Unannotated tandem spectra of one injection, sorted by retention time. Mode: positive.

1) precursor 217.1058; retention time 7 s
54.9868 5 / 59.0604 6 / 88.1105 4 / 98.9716 100 / 111.0410 4 / 118.0801 4 / 129.0570 5 / 155.0629 8 / 156.9729 4 / 157.0117 48 / 158.0051 16 / 173.0722 12 / 199.0941 3 / 200.1322 5

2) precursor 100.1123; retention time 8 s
53.0397 4 / 55.0548 100 / 83.0832 78 / 100.1085 94

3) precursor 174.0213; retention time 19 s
55.0542 11 / 58.9949 26 / 69.0671 7 / 83.0835 11 / 86.0031 100 / 86.0927 6 / 111.0761 11 / 128.0112 72 / 128.1018 18 / 132.0059 40 / 138.0855 23 / 139.0697 45 / 156.0957 100 / 157.0834 6

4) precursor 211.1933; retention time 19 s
88.1134 100 / 169.0993 3 / 194.0822 3 / 211.1952 23

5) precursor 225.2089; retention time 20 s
60.0845 6 / 88.1140 25 / 102.1285 100 / 149.0207 7 / 150.0246 4 / 150.0493 2 / 151.0297 16 / 151.0550 9 / 179.0475 8 / 183.0743 4 / 183.1118 5 / 207.0444 14 / 208.1022 3 / 225.2064 22

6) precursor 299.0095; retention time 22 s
104.9904 3 / 130.9411 8 / 135.0023 100 / 187.0022 12 / 217.0093 8 / 217.0447 4 / 217.0812 51 / 217.1024 11 / 239.0214 4 / 243.0642 5 / 255.1281 3 / 258.0896 9 / 280.9544 3 / 299.0094 73

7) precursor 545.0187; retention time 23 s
135.0025 30 / 217.0804 22 / 299.0104 86 / 320.9276 15 / 381.0137 17 / 381.0898 60 / 381.2178 18 / 463.0033 10 / 463.0303 9 / 484.9906 16 / 485.0201 7 / 485.1397 11 / 485.1584 11 / 545.0161 100

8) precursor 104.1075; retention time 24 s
58.0654 17 / 59.0734 2 / 60.0806 27 / 104.1038 100

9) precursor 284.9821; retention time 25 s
88.1185 5 / 104.9941 4 / 120.9666 43 / 164.9612 4 / 164.9978 8 / 186.9964 4 / 201.1281 2 / 202.9697 100 / 203.0690 3 / 203.1057 4 / 224.9840 3 / 225.0492 6 / 225.0637 3 / 267.1570 3

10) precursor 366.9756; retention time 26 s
88.1142 13 / 102.1250 9 / 120.9676 15 / 186.9989 12 / 202.9686 54 / 280.0917 14 / 284.9494 9 / 284.9715 100 / 285.0371 13 / 285.0931 10 / 308.1930 26 / 350.1482 12 / 350.2185 22 / 366.9801 34

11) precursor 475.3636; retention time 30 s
88.1137 11 / 89.1172 3 / 100.1135 7 / 292.2014 2 / 302.1866 3 / 376.2600 86 / 475.3639 100

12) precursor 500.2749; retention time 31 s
100.1161 9 / 105.0733 9 / 114.0909 27 / 117.0892 11 / 175.1278 22 / 261.1024 26 / 261.1224 9 / 262.1144 14 / 267.1200 26 / 346.9518 8 / 369.1710 11 / 387.1798 100 / 440.1141 9 / 483.3496 74

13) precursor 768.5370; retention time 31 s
376.2591 100 / 393.2856 76 / 751.5091 18 / 768.5356 23

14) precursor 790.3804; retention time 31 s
105.0711 6 / 121.0645 3 / 267.1229 8 / 369.1690 2 / 387.1795 100 / 404.2059 54 / 414.2140 6 / 415.2177 6 / 605.5464 2 / 790.3771 26

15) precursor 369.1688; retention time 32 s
60.0045 6 / 67.0583 5 / 88.1155 5 / 105.0714 53 / 185.0974 8 / 225.1161 6 / 296.1516 7 / 296.1734 13 / 352.1555 11 / 352.2504 20 / 369.1686 100

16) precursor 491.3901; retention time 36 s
74.0994 1 / 100.1145 1 / 102.1300 5 / 103.0878 1 / 103.1308 1 / 104.1020 1 / 116.1438 32 / 376.2660 3 / 392.2481 1 / 409.1531 12 / 409.1703 2 / 491.3958 100

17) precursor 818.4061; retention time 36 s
119.0868 11 / 135.0818 3 / 281.1372 7 / 387.1795 25 / 404.2082 13 / 415.2112 100 / 432.2380 54 / 633.5829 2 / 801.4417 2 / 818.4086 27

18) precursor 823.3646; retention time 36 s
409.1628 30 / 437.1942 100 / 823.3640 30

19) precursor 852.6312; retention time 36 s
102.1293 4 / 437.1933 11 / 438.1972 11 / 476.3671 4 / 477.3803 100 / 852.6298 13

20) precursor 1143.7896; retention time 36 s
376.2601 60 / 393.2865 100 / 751.5075 31 / 768.5363 94 / 1143.7881 28

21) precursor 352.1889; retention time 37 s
59.9940 2 / 88.1137 100 / 116.0556 13 / 123.1201 6 / 124.1228 5 / 265.0844 10 / 268.1576 5 / 279.2130 28 / 352.1928 19

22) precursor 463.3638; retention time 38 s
88.1138 63 / 376.2601 11 / 463.3638 100

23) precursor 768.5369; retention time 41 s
376.2599 100 / 393.2864 55 / 751.5096 10 / 768.5344 24

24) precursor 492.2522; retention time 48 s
88.1142 27 / 102.1283 19 / 184.0746 13 / 251.0449 21 / 307.1133 12 / 308.2028 17 / 309.2007 22 / 363.1747 39 / 375.2413 17 / 392.2483 28 / 393.2579 100 / 419.2332 24 / 474.2997 8 / 475.2972 62

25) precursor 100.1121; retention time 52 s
53.0414 6 / 55.0581 100 / 83.0887 62 / 100.1151 79

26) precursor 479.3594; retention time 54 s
88.1139 16 / 102.1290 1 / 308.1896 1 / 374.2328 1 / 374.2562 1 / 392.2549 8 / 399.2972 1 / 434.1760 2 / 444.3383 2 / 462.3284 1 / 479.3631 100

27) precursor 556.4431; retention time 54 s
89.0611 3 / 119.0872 4 / 133.0889 4 / 215.0506 3 / 230.2477 9 / 371.2269 17 / 393.1472 26 / 433.1783 10 / 457.2538 3 / 511.2225 100 / 522.2830 2 / 539.4141 3 / 554.6817 2 / 556.4387 62

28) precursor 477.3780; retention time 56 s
59.0618 1 / 88.1107 1 / 102.1288 22 / 127.0839 1 / 335.1326 1 / 363.2945 2 / 363.3166 2 / 376.2551 3 / 417.2043 3 / 418.3033 5 / 419.1843 3 / 460.2833 3 / 460.3484 2 / 477.3781 100

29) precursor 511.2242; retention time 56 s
91.0587 2 / 119.0877 8 / 175.0150 3 / 215.0459 8 / 275.0731 1 / 293.1024 1 / 315.1010 4 / 333.1255 6 / 393.1464 28 / 433.1505 1 / 433.1766 13 / 433.2255 1 / 451.1615 1 / 511.2237 100

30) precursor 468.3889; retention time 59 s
86.0981 4 / 104.1084 15 / 125.0005 6 / 133.0876 6 / 177.1120 6 / 184.0740 100 / 184.0955 3 / 283.1747 19 / 285.2410 3 / 409.2332 47 / 450.3000 20 / 450.3233 7 / 451.3690 10 / 468.3863 58

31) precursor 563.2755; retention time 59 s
59.0641 10 / 88.1123 1 / 441.9934 1 / 466.4178 2 / 476.1999 1 / 503.0750 7 / 503.2206 1 / 563.2703 100

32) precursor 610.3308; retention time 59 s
100.1131 5 / 184.0737 1 / 221.0838 2 / 281.0535 1 / 355.0774 2 / 393.1474 9 / 433.1858 2 / 511.2219 44 / 610.3278 100

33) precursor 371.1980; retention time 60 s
59.0636 69 / 85.0287 17 / 88.1105 4 / 95.0824 6 / 129.0588 12 / 190.9035 3 / 268.2631 100 / 310.9012 3 / 312.2284 15 / 336.2962 18 / 371.2016 75

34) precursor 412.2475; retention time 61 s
55.0595 5 / 83.0871 11 / 88.1123 13 / 100.1136 86 / 100.9276 3 / 324.3200 6 / 325.2013 4 / 325.2857 14 / 338.2181 4 / 339.2162 20 / 369.8975 3 / 371.1581 12 / 395.2492 5 / 412.2460 100

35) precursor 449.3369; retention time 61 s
59.0698 2 / 68.0596 1 / 85.0320 2 / 146.1057 2 / 177.1124 2 / 271.2059 3 / 289.2067 1 / 369.2965 2 / 376.2576 2 / 391.2300 1 / 414.3104 3 / 414.3448 1 / 431.3032 11 / 449.3360 100

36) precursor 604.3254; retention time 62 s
100.1119 11 / 105.0685 2 / 229.1015 2 / 265.1066 3 / 441.3290 8 / 455.3230 3 / 469.1154 13 / 505.2038 6 / 509.1172 6 / 509.1444 2 / 569.3633 3 / 587.1924 31 / 587.2347 2 / 604.3218 100

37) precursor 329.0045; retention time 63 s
88.1184 3 / 98.9845 100 / 163.1047 6 / 174.9909 44 / 175.0103 11 / 176.9898 37 / 193.1341 7 / 250.9924 8 / 252.9950 49 / 329.0071 50

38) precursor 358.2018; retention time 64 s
88.1120 5 / 91.0600 3 / 149.0227 4 / 152.0601 4 / 196.9146 3 / 229.0407 4 / 256.9670 33 / 274.9799 6 / 297.9896 3 / 298.1706 3 / 313.1430 4 / 323.1672 3 / 341.0944 100 / 358.1992 12

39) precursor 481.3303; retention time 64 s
84.0797 1 / 256.9717 2 / 309.2975 10 / 309.3121 2 / 340.2603 2 / 361.0476 4 / 420.9745 3 / 421.2215 8 / 446.2599 2 / 481.3276 100

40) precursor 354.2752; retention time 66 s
84.0807 2 / 88.1135 100 / 101.0587 3 / 103.0739 5 / 175.1413 5 / 184.9400 3 / 231.1747 2 / 252.1655 2 / 253.1384 13 / 267.1576 10 / 319.2324 5 / 319.2683 10 / 337.3070 11 / 354.2788 52

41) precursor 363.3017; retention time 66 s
100.1134 1 / 123.1144 7 / 165.1347 2 / 198.9770 5 / 224.1620 2 / 240.9882 2 / 242.9863 3 / 259.0386 1 / 290.2108 30 / 290.2327 2 / 303.0457 6 / 307.1059 3 / 346.1938 3 / 363.2984 100

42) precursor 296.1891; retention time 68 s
57.0728 3 / 121.0286 4 / 149.0235 100 / 205.0872 12 / 279.1585 27

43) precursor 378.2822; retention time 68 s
55.0562 2 / 83.0864 9 / 98.9772 2 / 100.1135 100 / 149.0252 3 / 256.9644 11 / 257.9697 10 / 261.0405 2 / 279.0955 8 / 279.1552 3 / 315.1773 2 / 361.2738 2

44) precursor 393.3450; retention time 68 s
123.1160 2 / 209.1277 2 / 293.1858 2 / 302.1862 5 / 320.2545 4 / 320.2696 3 / 376.2590 100 / 393.3502 29

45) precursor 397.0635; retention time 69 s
59.0637 43 / 85.0299 19 / 88.1143 28 / 119.0857 11 / 123.0770 11 / 216.9444 15 / 256.9791 48 / 274.2694 100 / 337.0144 37 / 337.2010 74 / 380.3111 59

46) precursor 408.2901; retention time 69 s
88.1157 32 / 130.1583 12 / 149.0228 100 / 223.1100 33 / 233.1662 14 / 266.1562 15 / 279.1600 29 / 306.1817 20 / 372.2203 60 / 390.2361 61 / 391.2843 70 / 391.3289 14 / 391.3498 9 / 408.2864 30

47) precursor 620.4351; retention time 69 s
88.1144 10 / 89.0652 2 / 133.0845 6 / 277.2249 2 / 500.3333 3 / 523.4158 12 / 540.4329 3 / 540.4491 18 / 558.2714 2 / 558.2891 10 / 603.3961 9 / 603.4193 13 / 603.4409 2 / 620.4318 100

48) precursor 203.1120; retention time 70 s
83.0015 52 / 101.0098 80 / 101.9463 18 / 102.0941 18 / 125.0260 4 / 143.0214 42 / 143.0578 100 / 146.0767 5 / 203.1087 50

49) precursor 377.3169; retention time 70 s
98.9799 4 / 119.0823 2 / 123.1171 3 / 214.9547 7 / 217.0482 3 / 256.9635 100 / 261.0435 3 / 274.9757 3 / 304.2297 7 / 317.0236 7 / 377.3155 26

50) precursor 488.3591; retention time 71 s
89.0590 6 / 121.0648 7 / 133.0879 8 / 195.1242 5 / 233.1954 8 / 277.2277 9 / 359.1925 10 / 359.2068 10 / 391.3274 4 / 391.3411 20 / 391.3605 7 / 408.3718 18 / 471.3280 55 / 488.3532 100

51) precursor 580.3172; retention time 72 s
88.1122 23 / 301.1390 7 / 307.2488 2 / 308.0818 1 / 519.1696 6 / 580.3169 100

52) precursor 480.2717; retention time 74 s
88.1119 5 / 339.2524 100 / 406.2250 2 / 436.2669 6 / 462.3083 4 / 462.3477 3 / 471.8245 9 / 480.2739 50

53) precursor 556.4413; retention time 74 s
89.0657 8 / 133.0882 10 / 257.1411 38 / 273.1377 23 / 339.2968 8 / 371.2217 26 / 380.1357 12 / 380.1533 13 / 397.1559 16 / 398.1550 10 / 415.2741 19 / 437.2224 9 / 496.2838 10 / 556.4381 100

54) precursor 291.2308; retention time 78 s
88.1124 14 / 88.1221 5 / 173.1293 7 / 273.2144 8 / 273.2261 16 / 274.1811 33 / 291.2279 100

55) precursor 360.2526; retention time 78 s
71.0844 7 / 88.1123 14 / 100.1128 4 / 105.0354 17 / 122.0288 14 / 163.0758 100 / 214.9547 6 / 240.9925 18 / 325.2346 6 / 342.2563 7 / 343.0845 7 / 343.1461 8 / 343.1582 5 / 343.1679 12

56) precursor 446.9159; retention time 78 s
387.0110 18 / 387.1124 24 / 387.2481 100 / 388.2346 30 / 388.2579 91 / 429.0482 44

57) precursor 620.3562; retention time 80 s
88.1124 27 / 502.2682 13 / 523.3895 7 / 523.4302 16 / 540.4439 80 / 543.1516 5 / 558.2889 32 / 558.3264 7 / 560.1304 12 / 560.3190 7 / 562.2553 7 / 567.3236 2 / 584.2246 12 / 620.3544 100

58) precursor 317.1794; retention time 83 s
88.1136 4 / 98.9733 6 / 154.9370 2 / 196.9202 8 / 197.0480 4 / 204.1155 1 / 209.0816 1 / 214.9520 2 / 230.2490 6 / 256.9645 49 / 275.1522 1 / 282.2521 3 / 300.1507 2 / 317.1798 100

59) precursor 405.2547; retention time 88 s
188.0928 3 / 308.1632 2 / 317.1356 2 / 317.1714 2 / 319.1442 3 / 322.2214 2 / 331.1786 3 / 332.1712 4 / 332.2585 7 / 334.1499 2 / 349.1914 29 / 370.3030 3 / 388.1818 2 / 405.2575 100

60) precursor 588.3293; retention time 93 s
100.1151 8 / 249.1104 3 / 367.1928 7 / 369.1714 5 / 439.1870 3 / 458.3681 4 / 484.1730 5 / 489.2244 4 / 503.3768 5 / 524.2720 3 / 528.1605 6 / 528.1906 4 / 553.3474 4 / 588.3296 100

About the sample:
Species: Mus musculus
Study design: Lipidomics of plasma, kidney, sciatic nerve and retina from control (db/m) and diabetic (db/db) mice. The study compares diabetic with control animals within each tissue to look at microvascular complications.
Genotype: db/db
Material: sciatic nerve
Health: diabetic
Enos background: +/+
Data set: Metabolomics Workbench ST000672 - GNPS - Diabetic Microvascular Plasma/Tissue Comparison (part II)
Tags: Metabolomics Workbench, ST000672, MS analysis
